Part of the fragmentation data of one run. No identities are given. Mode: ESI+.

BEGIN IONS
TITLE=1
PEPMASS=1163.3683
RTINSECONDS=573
184.072 100
782.565 24
808.583 10
760.580 9
780.551 8
786.611 8
783.563 8
146.980 7
185.078 6
723.488 6
759.563 5
758.572 5
599.497 5
749.509 5
END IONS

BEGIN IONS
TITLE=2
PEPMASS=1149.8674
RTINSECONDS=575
184.072 100
782.570 19
760.580 13
146.981 9
780.552 8
783.574 7
723.498 7
758.572 6
761.594 6
781.557 5
185.076 5
599.499 5
724.499 4
184.041 4
END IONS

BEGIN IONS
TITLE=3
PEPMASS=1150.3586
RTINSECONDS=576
184.072 100
782.565 22
760.586 19
780.552 12
761.591 10
146.980 10
783.567 8
723.488 7
721.478 5
599.505 5
758.574 5
781.566 4
185.075 3
END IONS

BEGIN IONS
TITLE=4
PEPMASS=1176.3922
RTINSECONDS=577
184.072 100
808.587 14
782.577 13
760.582 10
146.981 8
809.586 7
783.576 7
780.546 6
723.486 6
786.602 5
185.073 5
810.593 4
749.519 4
761.595 4
END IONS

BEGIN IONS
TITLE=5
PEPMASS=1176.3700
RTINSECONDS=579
184.072 100
782.567 16
808.587 11
780.551 11
146.980 10
723.494 8
783.568 8
185.075 8
760.584 7
809.585 6
599.496 6
786.602 6
810.592 4
761.577 4
END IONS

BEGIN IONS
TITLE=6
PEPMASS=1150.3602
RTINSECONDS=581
184.072 100
782.568 20
783.573 10
780.546 10
760.581 10
758.572 9
185.077 8
146.981 8
723.494 8
761.594 7
186.078 5
781.564 5
721.473 5
759.573 4
END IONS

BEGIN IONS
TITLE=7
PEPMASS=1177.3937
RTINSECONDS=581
184.072 100
782.565 18
146.980 15
808.593 13
760.578 8
780.557 8
783.573 7
786.599 6
749.512 6
809.591 6
832.578 5
185.074 5
723.498 5
758.568 4
END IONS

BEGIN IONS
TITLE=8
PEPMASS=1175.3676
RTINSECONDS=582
184.073 100
782.567 17
808.585 13
146.980 10
780.549 8
783.572 6
185.075 6
749.502 6
809.582 5
760.594 5
781.561 5
723.494 4
786.596 4
721.481 3
END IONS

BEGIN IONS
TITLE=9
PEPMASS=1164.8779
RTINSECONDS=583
184.072 100
782.567 22
146.981 11
780.552 10
760.585 9
185.078 9
808.581 8
783.573 8
723.496 6
761.586 5
809.587 4
749.506 4
786.609 4
781.548 3
END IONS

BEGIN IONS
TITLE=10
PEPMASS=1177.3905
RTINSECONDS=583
184.072 100
146.979 12
782.562 11
808.586 9
783.571 8
760.577 8
185.074 7
809.592 7
786.620 5
723.499 5
780.560 5
781.560 5
810.595 4
749.501 4
END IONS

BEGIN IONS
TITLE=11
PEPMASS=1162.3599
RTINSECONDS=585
184.072 100
782.569 26
146.982 15
780.553 11
783.573 11
760.585 10
808.582 9
723.489 8
721.481 7
781.558 7
786.599 5
758.573 4
784.576 4
724.500 4
END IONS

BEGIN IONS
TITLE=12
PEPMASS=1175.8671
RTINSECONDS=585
184.072 100
782.574 22
808.581 18
146.981 16
783.566 9
809.592 8
760.583 8
185.079 8
780.566 7
786.601 6
749.510 5
787.609 5
625.510 5
723.507 4
END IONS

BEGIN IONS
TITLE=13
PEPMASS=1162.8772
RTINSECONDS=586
184.072 100
782.568 25
780.548 14
146.981 12
808.579 11
783.561 11
760.583 10
723.492 8
761.580 6
599.500 6
185.075 6
786.605 5
758.570 5
781.559 5
END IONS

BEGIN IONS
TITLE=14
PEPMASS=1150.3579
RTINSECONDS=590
184.072 100
782.569 24
760.586 14
780.547 13
146.980 10
783.571 10
758.564 8
723.491 7
185.073 7
781.559 6
761.592 6
721.479 5
597.481 4
784.582 3
END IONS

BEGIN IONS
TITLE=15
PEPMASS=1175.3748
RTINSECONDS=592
184.072 100
808.593 23
782.564 22
780.557 15
146.978 11
809.590 9
786.599 9
723.498 9
721.477 7
597.479 7
760.577 6
749.509 6
185.076 6
781.560 5
END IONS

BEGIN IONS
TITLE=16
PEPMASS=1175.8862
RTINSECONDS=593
184.072 100
146.980 18
780.544 16
782.565 15
808.579 13
625.513 10
809.592 10
723.488 9
749.510 9
783.561 9
760.593 8
786.606 6
721.472 6
781.549 5
END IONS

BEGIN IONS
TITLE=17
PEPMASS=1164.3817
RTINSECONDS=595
184.072 100
782.566 24
780.553 12
146.980 11
781.562 10
783.570 10
808.585 8
760.594 8
723.501 8
185.075 7
758.570 7
786.609 5
724.496 5
761.580 5
END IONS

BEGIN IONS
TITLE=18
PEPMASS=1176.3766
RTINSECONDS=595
184.072 100
782.575 22
808.579 14
146.979 9
783.563 9
780.558 9
723.499 7
781.565 6
749.505 5
185.076 5
599.496 5
760.594 5
809.576 4
86.097 4
END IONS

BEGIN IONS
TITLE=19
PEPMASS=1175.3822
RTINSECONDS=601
184.071 100
782.568 32
780.549 20
146.980 20
808.574 19
783.581 12
723.488 12
185.077 10
749.512 10
625.519 9
597.482 8
599.506 8
721.471 7
760.568 7
END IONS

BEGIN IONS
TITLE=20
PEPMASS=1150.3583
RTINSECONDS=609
184.072 100
782.564 16
760.571 15
758.583 11
780.551 8
184.046 7
146.979 6
783.561 6
599.505 6
721.490 5
759.577 4
761.589 3
781.535 3
600.509 3
END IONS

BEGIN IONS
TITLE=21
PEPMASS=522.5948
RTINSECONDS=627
522.597 100
298.345 11
END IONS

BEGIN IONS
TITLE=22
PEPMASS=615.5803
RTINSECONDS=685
615.580 100
207.022 1
END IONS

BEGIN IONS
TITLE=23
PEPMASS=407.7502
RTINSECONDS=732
163.015 100
184.072 94
124.998 53
335.166 48
189.004 45
174.988 36
181.024 27
185.009 26
333.152 22
203.019 22
86.095 21
191.001 20
130.999 19
170.994 17
END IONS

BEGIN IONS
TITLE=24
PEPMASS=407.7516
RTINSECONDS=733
163.014 100
184.072 89
335.165 71
124.998 57
189.004 43
333.150 35
174.989 31
181.025 26
185.008 23
355.193 21
86.095 18
203.018 18
336.171 17
334.163 16
END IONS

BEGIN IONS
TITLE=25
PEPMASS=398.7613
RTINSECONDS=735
337.204 100
339.219 52
319.194 33
163.015 27
331.215 24
184.072 19
124.998 19
313.203 17
338.208 15
321.208 13
340.223 11
357.230 8
320.197 7
86.095 7
END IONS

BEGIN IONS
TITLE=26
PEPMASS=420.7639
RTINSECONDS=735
339.219 100
335.166 75
163.014 63
184.072 40
333.149 35
124.998 35
321.209 23
181.024 21
256.002 21
340.222 16
331.214 15
336.171 15
331.134 15
355.189 15
END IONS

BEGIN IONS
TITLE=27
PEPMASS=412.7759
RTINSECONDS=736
337.203 100
339.217 48
319.193 45
163.014 39
338.203 20
124.999 17
184.071 17
321.207 17
341.235 14
181.026 10
340.221 10
355.214 9
216.976 8
357.230 7
END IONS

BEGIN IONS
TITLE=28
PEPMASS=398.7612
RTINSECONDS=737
337.203 100
339.219 49
319.193 37
163.014 30
331.215 28
124.999 22
338.205 19
184.072 18
313.203 15
321.208 11
340.222 9
181.025 9
355.216 9
133.968 9
END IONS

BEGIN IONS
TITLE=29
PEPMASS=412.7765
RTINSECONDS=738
337.202 100
339.220 50
319.193 40
163.014 36
184.072 26
320.194 16
341.231 16
124.999 15
198.969 15
338.208 12
321.206 11
98.985 11
216.976 11
359.242 10
END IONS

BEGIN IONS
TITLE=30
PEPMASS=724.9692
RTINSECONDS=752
701.952 100
703.947 39
683.943 29
702.952 22
711.951 16
582.006 13
681.950 12
713.942 12
685.937 10
704.952 8
602.016 8
622.022 6
661.931 5
637.941 5
END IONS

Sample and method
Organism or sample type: Homo sapiens
Instrument: maXis
Material: standard mix
Run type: standard
Study: S aureus infection biomarkers
Keywords: GNPS, Metabolomics, plasma, human
